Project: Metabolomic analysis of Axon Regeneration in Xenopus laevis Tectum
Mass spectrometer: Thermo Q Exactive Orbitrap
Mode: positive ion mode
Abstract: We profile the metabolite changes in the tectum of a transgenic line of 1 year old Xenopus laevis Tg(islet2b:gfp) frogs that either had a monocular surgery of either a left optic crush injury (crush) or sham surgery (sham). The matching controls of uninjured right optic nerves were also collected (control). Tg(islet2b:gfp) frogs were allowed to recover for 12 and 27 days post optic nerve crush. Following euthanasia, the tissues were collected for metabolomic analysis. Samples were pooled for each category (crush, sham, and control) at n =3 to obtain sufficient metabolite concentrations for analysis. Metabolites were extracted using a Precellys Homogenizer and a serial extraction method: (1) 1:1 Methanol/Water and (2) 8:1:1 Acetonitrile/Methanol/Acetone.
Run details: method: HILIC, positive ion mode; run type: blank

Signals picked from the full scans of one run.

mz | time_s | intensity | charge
116.107 | 19 | 1.8e5 | -
141.138 | 19 | 1.7e5 | -
296.293 | 19 | 1.5e5 | 1
130.159 | 19 | 1.5e5 | -
203.174 | 19 | 1.4e5 | -
318.278 | 19 | 1.4e5 | 1
326.376 | 19 | 1.3e5 | -
111.091 | 19 | 1.3e5 | -
597.337 | 19 | 1.2e5 | 1
365.155 | 19 | 1.2e5 | -
313.197 | 19 | 1.2e5 | 1
631.298 | 19 | 1.1e5 | 1
312.288 | 19 | 1.1e5 | -
270.278 | 19 | 1.1e5 | -
242.283 | 19 | 1.1e5 | 1
587.272 | 19 | 1.1e5 | 1
331.207 | 19 | 1.1e5 | -
553.311 | 19 | 1.1e5 | 1
146.980 | 19 | 1.0e5 | -
641.363 | 19 | 1.0e5 | 1
119.118 | 19 | 9.7e4 | -
409.181 | 19 | 9.7e4 | 1
321.129 | 19 | 9.6e4 | 1
493.311 | 19 | 9.2e4 | -
354.147 | 19 | 8.9e4 | -
233.077 | 19 | 8.8e4 | -
158.153 | 19 | 8.8e4 | -
240.179 | 19 | 8.8e4 | 1
314.304 | 19 | 8.7e4 | 1
328.231 | 19 | 8.4e4 | -
127.123 | 19 | 8.3e4 | -
277.104 | 19 | 7.8e4 | -
195.122 | 19 | 7.7e4 | -
155.144 | 19 | 7.6e4 | -
254.283 | 19 | 7.6e4 | -
114.127 | 19 | 7.5e4 | -
160.132 | 19 | 7.5e4 | -
537.337 | 19 | 7.4e4 | 1
675.324 | 19 | 7.4e4 | 1
129.138 | 19 | 7.1e4 | -
239.148 | 19 | 7.0e4 | -
509.285 | 19 | 7.0e4 | -
122.096 | 19 | 6.8e4 | -
453.207 | 19 | 6.7e4 | 1
172.169 | 19 | 6.7e4 | -
348.324 | 19 | 6.7e4 | 1
719.350 | 19 | 6.6e4 | -
685.389 | 19 | 6.5e4 | 1
330.314 | 19 | 6.4e4 | 1
186.184 | 19 | 6.4e4 | -
543.246 | 19 | 6.3e4 | -
368.423 | 19 | 6.2e4 | -
302.283 | 19 | 6.2e4 | -
91.054 | 19 | 6.0e4 | -
444.330 | 19 | 6.0e4 | 1
280.299 | 19 | 6.0e4 | -
255.155 | 19 | 5.9e4 | -
449.285 | 19 | 5.9e4 | 1
270.314 | 19 | 5.9e4 | -
144.138 | 19 | 5.8e4 | -
301.074 | 19 | 5.7e4 | -
483.246 | 19 | 5.7e4 | -
366.290 | 19 | 5.6e4 | 1
371.090 | 19 | 5.6e4 | 1
155.154 | 19 | 5.5e4 | -
338.259 | 19 | 5.4e4 | 1
214.215 | 19 | 5.3e4 | -
251.184 | 19 | 5.2e4 | -
581.363 | 19 | 5.2e4 | -
200.200 | 19 | 5.1e4 | -
150.127 | 19 | 5.0e4 | -
228.231 | 19 | 5.0e4 | -
169.169 | 19 | 4.9e4 | -
188.164 | 19 | 4.8e4 | -
497.233 | 19 | 4.6e4 | -
272.293 | 19 | 4.4e4 | -
372.257 | 19 | 4.4e4 | -
313.320 | 19 | 4.4e4 | -
215.124 | 20 | 1.5e5 | -
173.078 | 20 | 1.0e5 | -
208.117 | 20 | 1.0e5 | -
212.148 | 20 | 8.2e4 | -
132.003 | 20 | 4.9e4 | -
75.100 | 21 | 1.4e5 | -
69.045 | 21 | 7.0e4 | -
132.101 | 25 | 3.8e5 | -
168.157 | 25 | 3.7e5 | -
196.205 | 25 | 3.5e5 | 1
228.267 | 25 | 3.5e5 | 1
95.060 | 25 | 3.3e5 | -
277.113 | 25 | 3.1e5 | 1
346.308 | 25 | 3.1e5 | 1
349.181 | 25 | 2.7e5 | 1
103.095 | 25 | 2.6e5 | -
116.107 | 25 | 2.6e5 | -
576.408 | 25 | 2.6e5 | 1
610.369 | 25 | 2.5e5 | 1
153.138 | 25 | 2.5e5 | -
532.382 | 25 | 2.4e5 | 1
566.343 | 25 | 2.4e5 | 1
87.100 | 25 | 2.4e5 | -
344.226 | 25 | 2.4e5 | 1
296.293 | 25 | 2.4e5 | 1
144.981 | 25 | 2.3e5 | -
118.086 | 25 | 2.3e5 | -
141.138 | 25 | 2.3e5 | 1
130.159 | 25 | 2.3e5 | -
100.112 | 25 | 2.2e5 | -
597.336 | 25 | 2.2e5 | 1
203.174 | 25 | 2.1e5 | 1
553.310 | 25 | 2.1e5 | 1
620.434 | 25 | 2.1e5 | 1
326.376 | 25 | 2.1e5 | 1
318.277 | 25 | 2.0e5 | 1
587.271 | 25 | 2.0e5 | 1
365.155 | 25 | 1.9e5 | 1
631.298 | 25 | 1.9e5 | 1
270.278 | 25 | 1.9e5 | 1
123.079 | 25 | 1.9e5 | -
654.395 | 25 | 1.9e5 | 1
641.362 | 25 | 1.8e5 | 1
493.311 | 25 | 1.8e5 | 1
337.145 | 25 | 1.8e5 | -
313.197 | 25 | 1.8e5 | -
242.283 | 25 | 1.8e5 | 1
182.190 | 25 | 1.8e5 | 1
331.207 | 25 | 1.7e5 | 1
522.317 | 25 | 1.7e5 | 1
488.356 | 25 | 1.7e5 | 1
393.207 | 25 | 1.6e5 | 1
675.323 | 25 | 1.6e5 | 1
409.181 | 25 | 1.6e5 | 1
321.129 | 25 | 1.5e5 | -
527.272 | 25 | 1.5e5 | 1
147.120 | 25 | 1.5e5 | -
312.288 | 25 | 1.5e5 | 1
537.337 | 25 | 1.4e5 | 1
239.148 | 25 | 1.4e5 | -
119.118 | 25 | 1.4e5 | -
664.460 | 25 | 1.4e5 | 1
685.388 | 25 | 1.3e5 | 1
698.421 | 25 | 1.3e5 | 1
256.262 | 25 | 1.2e5 | 1
509.285 | 25 | 1.2e5 | 1
453.207 | 25 | 1.2e5 | -
330.314 | 25 | 1.2e5 | -
158.153 | 25 | 1.2e5 | -
114.127 | 25 | 1.2e5 | -
195.122 | 25 | 1.1e5 | -
449.285 | 25 | 1.1e5 | 1
314.304 | 25 | 1.1e5 | -
543.245 | 25 | 1.1e5 | 1
437.233 | 25 | 1.1e5 | 1
108.081 | 25 | 1.1e5 | -
277.103 | 25 | 1.1e5 | -
719.349 | 25 | 1.1e5 | 1
483.246 | 25 | 1.1e5 | 1
127.122 | 25 | 1.1e5 | -
368.423 | 25 | 1.0e5 | 1
94.065 | 25 | 1.0e5 | -
348.324 | 25 | 1.0e5 | -
114.110 | 25 | 1.0e5 | -
270.314 | 25 | 1.0e5 | -
172.169 | 25 | 9.9e4 | -
571.298 | 25 | 9.8e4 | 1
251.184 | 25 | 9.8e4 | -
91.054 | 25 | 9.7e4 | -
581.363 | 25 | 9.7e4 | 1
155.144 | 25 | 9.6e4 | -
302.283 | 25 | 9.6e4 | 1
254.283 | 25 | 9.2e4 | -
122.096 | 25 | 9.2e4 | -
371.090 | 25 | 9.0e4 | -
146.980 | 25 | 9.0e4 | -
366.290 | 25 | 8.9e4 | -
160.132 | 25 | 8.9e4 | -
129.138 | 25 | 8.9e4 | -
228.231 | 25 | 8.8e4 | -
101.107 | 25 | 8.7e4 | -
708.486 | 25 | 8.5e4 | 1
742.446 | 25 | 8.4e4 | 1
169.169 | 25 | 8.3e4 | -
97.076 | 25 | 8.1e4 | -
186.184 | 25 | 8.1e4 | -
283.174 | 25 | 8.1e4 | -
144.138 | 25 | 7.9e4 | -
615.324 | 25 | 7.9e4 | 1
105.104 | 25 | 7.9e4 | -
155.153 | 25 | 7.8e4 | -
472.361 | 25 | 7.8e4 | 1
280.298 | 25 | 7.8e4 | -
497.233 | 25 | 7.6e4 | -
625.389 | 25 | 7.4e4 | 1
313.319 | 25 | 7.3e4 | 1
763.375 | 25 | 7.3e4 | -
200.200 | 25 | 7.3e4 | -
478.290 | 25 | 7.1e4 | 1
116.143 | 25 | 7.0e4 | -
374.340 | 25 | 6.9e4 | -
338.259 | 25 | 6.8e4 | -
